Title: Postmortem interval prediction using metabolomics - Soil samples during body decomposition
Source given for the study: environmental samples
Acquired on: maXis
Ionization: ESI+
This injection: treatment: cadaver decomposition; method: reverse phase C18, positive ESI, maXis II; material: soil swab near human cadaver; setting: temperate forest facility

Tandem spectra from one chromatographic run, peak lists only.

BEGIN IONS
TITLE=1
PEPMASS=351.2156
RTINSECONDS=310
351.2127 100
311.1293 39
349.1853 36
174.0066 25
291.2030 22
204.1133 21
230.8873 21
163.0886 20
133.0911 19
261.0927 19
289.2180 18
334.2526 18
262.1144 18
191.0868 17
233.1141 16
251.0967 16
348.6834 16
151.0434 15
332.1785 15
268.1548 14
347.1841 14
195.1372 14
END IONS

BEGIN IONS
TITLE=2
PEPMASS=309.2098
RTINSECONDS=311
291.1964 100
293.2209 39
269.0654 36
99.0816 30
221.0872 29
272.0717 28
161.0942 26
307.1053 26
99.0478 26
165.0680 26
121.1067 25
190.1159 25
109.0892 25
228.1714 24
142.9296 23
235.2037 23
121.0677 22
245.1875 22
191.1485 20
287.0639 20
307.1793 20
227.1710 18
END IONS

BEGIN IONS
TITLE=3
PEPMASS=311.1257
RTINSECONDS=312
295.2265 100
311.1240 87
277.2174 40
292.1961 14
295.1779 12
165.0656 11
165.1300 11
125.0545 10
193.1326 10
309.1380 10
149.0654 10
199.0601 9
179.1352 9
277.1728 9
295.1455 9
189.1043 9
293.1994 9
79.0525 9
189.1350 9
183.1028 8
155.8956 8
171.1096 8
END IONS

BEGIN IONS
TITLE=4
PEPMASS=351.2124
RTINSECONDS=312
349.2013 100
311.1461 60
335.2203 49
151.1087 48
177.0916 47
141.0978 42
179.0644 41
310.1852 39
105.0709 39
165.1217 38
191.1116 36
286.1136 36
349.2466 36
349.1479 35
246.1931 34
191.1416 32
249.0085 32
331.2703 32
189.0604 30
185.0785 29
113.0855 28
258.0973 27
END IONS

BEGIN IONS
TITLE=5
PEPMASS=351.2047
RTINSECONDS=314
351.2074 100
349.1936 32
293.1762 24
193.0790 22
311.1209 22
167.1097 21
279.1412 21
223.1165 21
185.1192 19
344.1544 19
124.1102 19
222.1365 19
95.0839 18
121.1033 18
251.1267 18
269.2121 18
99.0541 17
137.0899 17
205.1286 17
303.0853 17
140.0524 17
153.0415 17
END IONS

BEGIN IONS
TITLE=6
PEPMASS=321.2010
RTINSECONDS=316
321.2025 100
319.1995 33
203.1214 22
287.1665 20
255.0363 20
259.1649 17
170.1497 16
259.1443 15
145.0892 13
91.0246 13
259.0921 13
172.1239 13
283.2145 11
287.2064 11
277.0013 11
285.1858 10
301.1808 10
161.0609 10
246.1555 8
240.1539 6
181.1183 6
308.2355 4
END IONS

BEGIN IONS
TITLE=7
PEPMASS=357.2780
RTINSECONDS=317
357.2805 100
163.0748 37
179.0572 15
95.0879 12
179.1087 11
105.0281 10
175.0960 9
149.1389 9
355.2612 8
189.1616 8
195.1212 8
215.1837 8
164.1035 7
147.1189 7
109.1011 7
233.1482 7
121.0270 7
177.1254 6
216.1767 6
226.1883 6
217.1416 6
189.1792 6
END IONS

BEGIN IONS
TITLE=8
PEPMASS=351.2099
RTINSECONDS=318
351.2114 100
349.2095 20
277.1383 19
126.1052 18
175.1422 17
349.1674 17
237.1609 15
295.2131 13
113.0957 12
171.1008 12
185.1082 12
333.2797 12
263.0654 11
223.1009 10
233.1093 10
349.1131 10
105.0275 10
193.1206 10
316.1609 9
191.1056 9
264.1443 9
333.0742 9
END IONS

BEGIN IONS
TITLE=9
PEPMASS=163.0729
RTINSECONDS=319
163.0726 100
105.0363 25
105.0158 12
END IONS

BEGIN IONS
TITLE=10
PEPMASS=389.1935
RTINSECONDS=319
389.1927 100
371.2616 11
95.0549 10
387.2204 10
217.0647 9
347.2284 9
371.3001 8
353.2642 8
333.1291 8
147.0546 7
277.2053 7
297.2072 7
190.0917 7
169.0682 7
193.1216 7
235.1019 6
387.2768 6
207.1370 6
219.0331 6
233.0777 6
360.1053 6
215.1429 6
END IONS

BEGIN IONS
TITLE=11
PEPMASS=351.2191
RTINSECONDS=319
349.1832 100
207.0529 80
335.3113 52
283.1482 50
263.1262 48
296.2326 48
301.0983 46
227.1062 45
307.0148 45
105.0301 44
159.0304 39
223.1214 39
188.1486 37
153.0668 37
208.1072 34
207.1071 34
237.1112 34
231.0671 33
139.0369 32
179.1413 31
175.1103 30
254.0834 30
END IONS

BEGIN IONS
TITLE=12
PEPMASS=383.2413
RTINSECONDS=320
381.1347 100
383.2458 54
281.1334 52
367.2481 16
175.0542 15
188.0273 15
237.1164 14
194.1174 14
247.1860 14
93.0665 13
109.1004 12
367.2202 11
271.1400 11
262.2076 11
293.2045 11
210.0846 11
307.0699 10
249.0908 10
179.0180 10
364.2429 10
281.0929 10
169.1176 9
END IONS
